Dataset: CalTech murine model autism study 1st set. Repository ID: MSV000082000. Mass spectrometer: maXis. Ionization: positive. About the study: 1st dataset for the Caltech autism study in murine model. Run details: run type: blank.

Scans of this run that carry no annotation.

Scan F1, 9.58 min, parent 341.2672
178.8438(9.1);191.0025(12.3);197.1351(7.9);200.9124(7.9);223.0677(6.1)
256.9539(7.9);276.9509(6.7);283.0890(6.7);286.9323(7.3);294.9530(6.7)
295.1488(7.0);296.8766(7.3);299.9050(6.1);316.7974(6.7);318.9964(16.1)
322.9603(7.0);339.2030(12.6);341.2683(100.0)

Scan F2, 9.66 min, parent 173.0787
89.9012(6.0);90.9444(8.1);125.9658(4.5);128.0722(4.5);130.0626(12.6)
130.9435(6.3);130.9678(7.1);131.0308(8.4);131.0801(6.8);131.9291(9.2)
132.8922(8.4);149.9295(6.8);150.9669(5.2);155.9699(6.0);167.0104(6.0)
167.9702(16.5);173.0780(100.0)

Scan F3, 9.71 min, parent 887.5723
125.0992(4.0);133.1022(4.9);184.0745(4.8);203.1826(8.2);283.0229(9.9)
287.2366(5.0);341.3078(24.6);342.3034(6.3);563.5067(6.8);625.5046(7.9)
625.5435(9.5);626.5228(7.2);627.4088(4.5);627.5335(100.0);628.5396(58.8)
629.5482(9.3)

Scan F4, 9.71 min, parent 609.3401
136.0630(3.1);184.0721(8.5);297.2606(3.6);331.2089(3.2);345.0355(4.0)
366.4175(2.8);410.4377(3.8);425.3424(4.9);467.3221(3.3);501.1957(3.3)
505.0897(3.6);507.3376(3.3);535.9062(3.5);578.5431(3.8);582.3508(3.6)
586.2169(2.9);594.5211(4.0);609.3389(100.0)

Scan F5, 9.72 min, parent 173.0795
91.9026(6.6);126.0320(12.2);130.9700(8.0);132.8911(8.0);132.9635(9.1)
133.9320(8.7);140.9769(5.9);144.0992(7.3);148.9470(11.8);149.9404(7.3)
154.1259(8.0);173.0793(100.0)

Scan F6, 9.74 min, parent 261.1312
149.9696(3.8);213.9612(8.2);228.2185(5.1);230.8620(6.5);233.9012(7.2)
261.1344(100.0)

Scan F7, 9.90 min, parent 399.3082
145.0380(4.3);184.0716(4.2);215.9904(3.5);231.0267(4.8);294.8224(3.4)
296.2030(3.9);305.9872(3.7);308.8917(3.7);312.8742(3.8);315.9347(3.5)
316.8833(3.4);336.9008(4.7);356.9469(4.2);357.8025(3.8);362.3748(4.1)
378.7401(3.4);381.3047(3.4);399.3114(100.0)

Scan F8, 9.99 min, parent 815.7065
124.9989(4.4);184.0740(100.0);185.0779(7.5);207.9988(4.1);264.2706(25.0)
282.2806(6.0);614.6189(4.8);627.5253(4.4);632.6312(6.2);794.6964(8.1)
813.6882(13.6);815.6996(28.6)

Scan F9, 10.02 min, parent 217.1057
80.9484(4.8);85.1034(8.9);113.1342(5.5);133.9198(4.1);133.9366(7.9)
135.0769(5.3);144.9803(7.2);151.9386(17.0);161.9136(4.3);169.9794(4.6)
176.9514(5.3);188.9644(7.7);192.9175(7.4);194.0029(5.3);194.9903(6.7)
209.9908(4.8);213.0430(3.8);217.1040(100.0)

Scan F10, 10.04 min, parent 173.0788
100.9545(7.9);128.9850(15.4);133.9255(16.1);149.9423(9.4);151.0717(13.1)
151.9418(11.2);154.9673(8.2);173.0785(100.0)

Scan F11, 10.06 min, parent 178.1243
119.0463(16.6);130.9976(8.7);132.9679(8.4);135.9253(20.7);137.9583(10.1)
141.9618(6.2);153.9422(19.6);178.1237(100.0)

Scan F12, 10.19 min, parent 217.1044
80.9476(5.1);102.0756(3.1);132.1038(4.5);133.9276(5.4);151.9369(4.2)
171.9459(5.8);174.9579(5.1);176.9681(7.1);192.9049(5.6);194.0050(6.9)
211.9312(9.8);217.1051(100.0)

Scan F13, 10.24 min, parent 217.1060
99.9921(4.1);101.9954(6.6);102.9464(7.9);115.9765(2.7);151.9413(7.9)
173.0966(3.1);174.9574(15.9);176.9382(4.8);178.9564(5.4);181.0177(3.5)
188.0881(4.7);192.9088(4.3);193.9118(5.0);193.9787(4.8);194.9890(4.3)
210.8824(5.4);210.9216(4.3);217.1059(100.0)

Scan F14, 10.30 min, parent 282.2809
95.0861(9.5);105.0336(11.0);114.0941(14.8);121.0949(10.6);139.1110(7.6)
165.9379(9.1);175.9000(12.9);211.9892(10.6);220.9605(10.2);223.0018(10.6)
226.1300(8.3);230.0170(14.0);239.1442(10.2);241.9960(10.2);247.2411(17.4)
251.0294(11.7);265.2527(15.1);282.2832(100.0)

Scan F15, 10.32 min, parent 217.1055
80.9486(3.1);98.9794(7.4);121.1188(5.0);133.9302(25.2);135.9234(12.5)
151.9399(6.0);169.9566(7.9);174.8952(5.0);174.9557(8.2);176.9586(8.4)
194.9932(5.3);195.0139(6.0);200.9988(5.3);202.9974(2.6);210.9222(4.8)
217.1051(100.0)

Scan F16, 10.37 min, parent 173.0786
116.0012(10.9);131.0647(9.5);131.9086(5.1);142.9572(5.1);148.9424(7.5)
149.9424(11.2);150.0179(7.1);150.9697(7.8);167.9419(8.5);173.0766(100.0)

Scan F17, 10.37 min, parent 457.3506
80.9453(5.2);132.9668(7.0);161.0079(5.2);168.0472(5.2);184.0730(20.2)
223.0255(6.8);228.9480(7.5);250.9032(5.5);265.2519(5.7);314.9765(8.2)
330.9904(5.9);362.2018(7.3);413.7536(6.8);426.3175(7.7);443.3547(6.4)
443.8049(5.5);445.8148(6.8);457.3513(100.0)

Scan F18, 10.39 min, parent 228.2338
83.0851(5.0);90.9775(8.2);95.0872(7.3);115.9637(17.0);119.9731(6.4)
121.9745(7.0);147.9601(7.9);151.0390(7.0);158.9655(6.7);162.9912(9.9)
164.9662(6.7);169.0943(7.3);186.9499(8.8);188.9804(5.8);189.1018(8.2)
204.0233(7.3);211.0969(8.2);228.2321(100.0)

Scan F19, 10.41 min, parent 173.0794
92.9024(5.0);130.9658(11.9);132.9256(9.1);140.0502(11.0);148.9402(9.1)
173.0783(100.0)

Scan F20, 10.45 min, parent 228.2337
84.0812(9.8);95.0855(6.2);97.1019(11.7);115.9632(4.1);139.0897(7.0)
161.9723(5.3);162.9691(5.1);167.0518(4.7);178.1277(6.8);185.1131(5.1)
185.9872(7.0);186.0176(5.8);189.9756(5.8);197.1309(6.2);201.9642(4.5)
210.2282(5.3);212.1281(4.3);228.2327(100.0)

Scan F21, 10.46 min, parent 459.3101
135.0030(6.0);173.0020(6.7);176.9865(6.2);187.0535(5.7);246.9931(7.9)
278.9267(6.9);279.0678(6.4);305.9188(6.7);350.7948(6.4);420.6894(6.2)
435.8527(6.4);436.3187(7.9);453.8483(7.6);456.8336(6.0);457.1503(9.8)
457.2895(7.4);457.3524(28.2);459.3083(100.0)

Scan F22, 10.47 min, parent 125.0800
78.0347(16.3);91.8744(9.9);115.9633(25.5);116.9723(28.4);125.0817(100.0)

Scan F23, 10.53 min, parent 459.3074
85.1074(4.8);91.0560(3.0);169.0497(4.4);184.0763(3.6);198.9757(3.7)
214.9555(3.6);223.0941(4.2);227.1751(3.0);237.2367(3.2);364.7271(3.7)
382.7725(7.5);385.8869(3.8);399.0568(3.2);402.2307(3.3);422.3253(3.2)
457.2459(3.2);457.3527(11.2);459.3094(100.0)

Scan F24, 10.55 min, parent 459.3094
159.0095(4.0);177.1156(3.6);184.0782(6.7);184.8902(3.7);196.0603(3.7)
230.0697(3.5);276.8790(3.9);299.9558(3.6);308.8845(3.6);324.8151(6.1)
341.1763(4.4);419.8435(3.7);444.8125(3.6);445.3100(9.6);446.3085(6.1)
457.2781(3.6);457.3508(20.4);459.3095(100.0)

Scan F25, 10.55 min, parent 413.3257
109.0953(6.1);157.0498(7.6);164.0604(6.1);166.9976(5.2);171.9448(5.4)
182.8657(7.6);228.9524(6.4);261.9002(5.4);287.1555(5.4);337.2054(10.1)
352.0518(5.4);353.2329(5.7);358.9725(8.0);366.0040(5.7);367.1878(5.4)
368.8564(8.0);371.7861(7.8);413.3258(100.0)

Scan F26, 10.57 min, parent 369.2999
118.9908(8.4);132.9730(11.5);132.9919(14.2);214.9856(11.1);217.1917(10.0)
230.8495(9.6);231.1532(10.3);243.2109(11.5);253.9689(9.2);266.9191(8.0)
298.9439(8.0);308.8781(8.4);330.2516(10.0);337.1344(11.1);348.7513(8.4)
367.3255(9.6);367.3831(7.7);369.2969(100.0)

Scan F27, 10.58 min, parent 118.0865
104.9315(5.6);118.0860(100.0)

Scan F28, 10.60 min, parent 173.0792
82.0293(13.8);109.0094(6.5);110.9783(17.8);130.9202(7.6);131.0625(9.5)
131.0839(9.5);133.9276(31.6);148.0855(7.6);149.9433(8.7);149.9591(8.7)
152.0770(5.5);155.1454(13.8);169.9942(9.8);173.0790(100.0)

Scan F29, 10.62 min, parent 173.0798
90.9020(9.7);109.9707(6.3);123.1142(8.0);125.0101(6.6);133.9340(6.9)
141.9009(9.5);149.0806(13.8);149.9589(5.7);150.9697(7.7);154.0319(5.4)
154.9650(9.5);173.0791(100.0)

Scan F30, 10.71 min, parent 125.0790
84.0436(32.5);112.9511(14.5);115.9630(100.0)

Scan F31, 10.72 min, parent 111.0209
78.9999(17.8);79.9971(9.2);83.0626(9.7);88.0047(70.8);90.9849(8.6)
91.0037(8.1);91.0253(11.6);91.8867(8.9);96.0148(6.5);96.9404(7.3)
97.0101(100.0);98.0008(11.1);100.0124(18.9);105.9734(4.9);106.0140(30.3)
109.0181(26.2);111.0173(8.1)

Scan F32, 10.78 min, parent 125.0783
81.0173(13.2);81.0506(16.8);115.9672(47.7);116.9754(30.5);123.0691(10.7)
125.0794(100.0)

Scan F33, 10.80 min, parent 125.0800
106.0273(26.2);107.0595(20.6);115.9645(100.0);116.9732(93.4);117.9777(22.4)

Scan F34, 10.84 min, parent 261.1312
80.9477(8.2);115.9665(10.3);116.9732(6.8);123.0471(7.5);131.0461(6.8)
147.0869(9.9);208.1475(8.6);220.1063(7.2);222.9141(5.8);232.8862(7.9)
253.9100(5.5);261.1332(100.0)

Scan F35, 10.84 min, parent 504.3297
114.0963(5.2);135.1118(4.8);163.0880(4.2);163.1141(8.5);169.1033(3.8)
254.1289(4.7);257.1424(3.8);336.7068(4.7);343.1957(4.5);344.8095(3.9)
358.0060(3.8);392.2124(6.2);422.4529(5.2);444.3215(6.4);463.2526(4.1)
502.3173(5.3);502.3460(4.4);504.3296(100.0)

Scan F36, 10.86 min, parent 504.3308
145.0064(2.9);148.1158(2.7);188.9902(4.5);193.1260(3.2);325.0049(2.8)
331.1836(2.7);334.9899(3.1);336.7903(2.9);378.9795(2.6);414.9840(3.2)
418.7486(3.2);444.3149(16.1);463.2522(5.8);463.7727(2.8);473.2572(4.3)
501.3745(6.5);502.3151(4.8);504.3305(100.0)

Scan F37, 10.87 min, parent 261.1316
83.0885(7.4);164.9513(9.2);166.9843(5.6);167.0840(4.1);174.9040(7.2)
177.0927(8.7);210.8819(10.5);211.8623(3.1);214.2178(5.1);217.0904(5.6)
220.0639(6.9);220.1692(4.1);233.9042(3.6);261.1345(100.0)

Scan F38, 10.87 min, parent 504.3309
80.9507(11.4);146.9144(9.4);162.9044(11.8);164.1105(10.2);171.0984(10.2)
175.1474(12.5);190.1226(9.8);197.0790(10.2);209.1339(10.6);216.1909(12.2)
236.1299(21.2);303.1596(9.8);303.7958(10.6);437.7130(13.3);438.9559(11.4)
444.3169(16.1);502.3153(44.7);504.3359(100.0)

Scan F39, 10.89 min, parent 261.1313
122.0716(8.7);155.9765(5.9);158.0179(8.1);182.8918(7.5);215.0816(10.0)
233.9013(5.6);235.8990(6.2);242.0388(4.7);254.9146(8.4);261.1293(100.0)

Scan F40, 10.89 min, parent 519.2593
255.1276(10.0);261.8782(4.5);281.1093(5.3);308.1279(5.3);329.0973(5.7)
335.1719(4.7);360.8908(6.3);362.2313(4.0);364.1399(5.8);381.1719(4.7)
429.0079(4.3);440.9590(5.2);460.4290(4.2);472.7833(5.0);476.3036(5.5)
478.4084(5.0);516.3947(4.7);519.2618(100.0)

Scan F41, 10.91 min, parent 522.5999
97.0648(1.7);143.0027(1.9);236.9179(2.2);253.9130(1.7);296.8994(2.0)
304.9426(2.5);339.2234(2.3);368.8604(2.5);370.9376(2.1);376.9923(2.1)
393.1154(1.8);475.2963(1.8);506.9289(2.2);513.7836(2.1);519.2577(7.9)
520.2708(11.4);520.3721(3.7);522.5988(100.0)

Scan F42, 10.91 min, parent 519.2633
80.0218(9.9);140.0686(10.3);209.0776(10.7);245.0791(9.9);284.8537(9.9)
300.1608(16.9);307.1131(18.6);335.1253(9.9);354.8715(10.3);372.8227(9.5)
409.2469(9.1);451.1727(18.2);451.2993(14.9);481.3610(11.2);516.5334(9.1)
517.2764(9.1);517.3455(13.6);519.2602(100.0)

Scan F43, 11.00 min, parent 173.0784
111.0454(5.3);113.9405(4.6);115.9225(2.5);125.9869(5.3);131.9352(5.5)
153.9603(13.1);155.9620(4.6);168.9515(3.9);173.0787(100.0)

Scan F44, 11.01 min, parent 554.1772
207.0298(8.1);223.0648(58.9);224.0649(17.1);225.0399(16.2);226.0428(10.8)
265.0175(7.4);267.0088(9.7);281.0533(12.2);283.0408(7.4);285.0085(15.7)
299.0634(32.3);300.0676(9.7);355.0714(26.5);356.0780(8.1);357.0597(7.3)
371.0571(8.7);371.1017(100.0);373.0971(8.4)

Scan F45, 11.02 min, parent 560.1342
177.0737(26.8);224.0676(17.1);253.1162(19.5);282.9821(19.5);284.0305(18.7)
314.8914(18.7);360.0212(19.5);375.0585(18.7);375.1042(26.0);397.2671(17.1)
399.1640(17.9);424.3238(18.7);424.8436(17.9);436.2132(27.6);498.9536(24.4)
539.1357(20.3);558.3115(26.0);560.1324(100.0)

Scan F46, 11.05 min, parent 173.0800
130.0541(9.5);133.9295(8.0);145.1385(11.8);173.0786(100.0)

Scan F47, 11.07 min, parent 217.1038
80.9507(3.1);115.0544(4.1);117.0023(7.2);117.9609(4.8);133.9304(26.3)
135.9166(8.5);144.8945(2.7);151.9411(10.4);153.9347(3.2);159.0053(3.6)
174.9599(6.8);176.0970(5.3);176.9552(6.5);176.9774(3.4);179.9858(5.5)
190.9933(6.1);192.9685(13.3);217.1046(100.0)

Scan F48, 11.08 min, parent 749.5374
135.1159(9.6);171.1103(7.0);184.0762(34.4);385.2682(19.5);387.7787(6.8)
449.3751(6.6);577.5215(100.0);578.5253(45.5);579.5333(8.6);605.5427(8.0)
623.5063(8.2);682.3860(7.4);745.6537(9.0);745.9329(7.0);746.5141(9.6)
746.6111(17.6);747.4981(8.2);747.6185(8.4)

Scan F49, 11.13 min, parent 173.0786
130.0616(13.9);130.9351(6.8);133.9350(11.6);149.9592(15.5);173.0782(100.0)

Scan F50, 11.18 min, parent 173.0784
86.0952(12.0);116.9640(10.4);130.0623(8.8);131.9753(11.6);133.9267(8.8)
135.9272(8.8);150.9709(12.0);151.9229(7.2);154.9691(27.1);156.0603(5.2)
158.9632(7.2);173.0799(100.0)

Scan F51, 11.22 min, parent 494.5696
181.0284(3.1);184.1147(3.1);184.8937(3.9);215.1303(4.7);243.2885(2.8)
258.9080(2.9);267.2307(2.9);300.1089(4.2);367.1985(3.1);371.2489(3.7)
401.9645(4.1);435.2778(4.2);454.0272(3.8);472.7633(3.2);474.2365(3.2)
476.3301(3.6);492.2877(3.9);494.5658(100.0)

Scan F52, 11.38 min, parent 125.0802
84.9372(26.1);115.9627(100.0);116.9728(32.9);118.9523(20.5)

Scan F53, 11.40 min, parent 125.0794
78.0333(15.1);101.9511(27.3);116.9711(27.9);125.0790(100.0)

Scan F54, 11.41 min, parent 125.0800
100.8522(12.3);103.9438(23.9);115.9646(10.8);125.0833(100.0)

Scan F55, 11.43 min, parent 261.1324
116.9729(5.4);117.9607(8.3);130.9900(10.1);202.0594(5.9);233.9045(5.4)
236.8890(4.9);237.8902(6.7);238.8813(3.4);243.1176(5.7);259.1235(5.2)
261.1302(100.0)

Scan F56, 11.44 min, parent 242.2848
169.9891(11.4);178.9989(10.3);202.1377(7.3);203.8884(11.4);225.1178(11.4)
238.8734(6.6);242.2858(100.0)

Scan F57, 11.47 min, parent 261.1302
80.9491(24.0);135.0040(6.0);153.0584(13.6);181.1198(7.0);184.8931(12.0)
201.7759(4.7);243.1866(7.6);243.8832(7.0);261.1318(100.0)

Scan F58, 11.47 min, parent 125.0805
80.0509(54.5);84.9604(68.2);94.1009(34.1);115.9642(100.0)

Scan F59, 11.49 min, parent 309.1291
107.9645(9.6);137.9241(12.0);139.0652(16.3);199.0268(14.4);203.1793(13.9)
232.0800(9.1);261.9351(9.1);269.8690(12.4);274.1053(22.5);284.9388(5.3)
290.8914(5.3);294.7657(13.9);307.1322(12.9);309.1306(100.0)

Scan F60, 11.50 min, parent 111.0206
78.9984(11.0);87.0051(9.1);88.0034(60.1);89.0046(5.5);91.0064(10.4)
96.0122(8.1);97.0102(100.0);97.0995(10.4);97.9981(11.0);100.0109(75.6)
103.9981(5.2);106.0148(75.0);109.0191(23.0);111.0207(27.9)
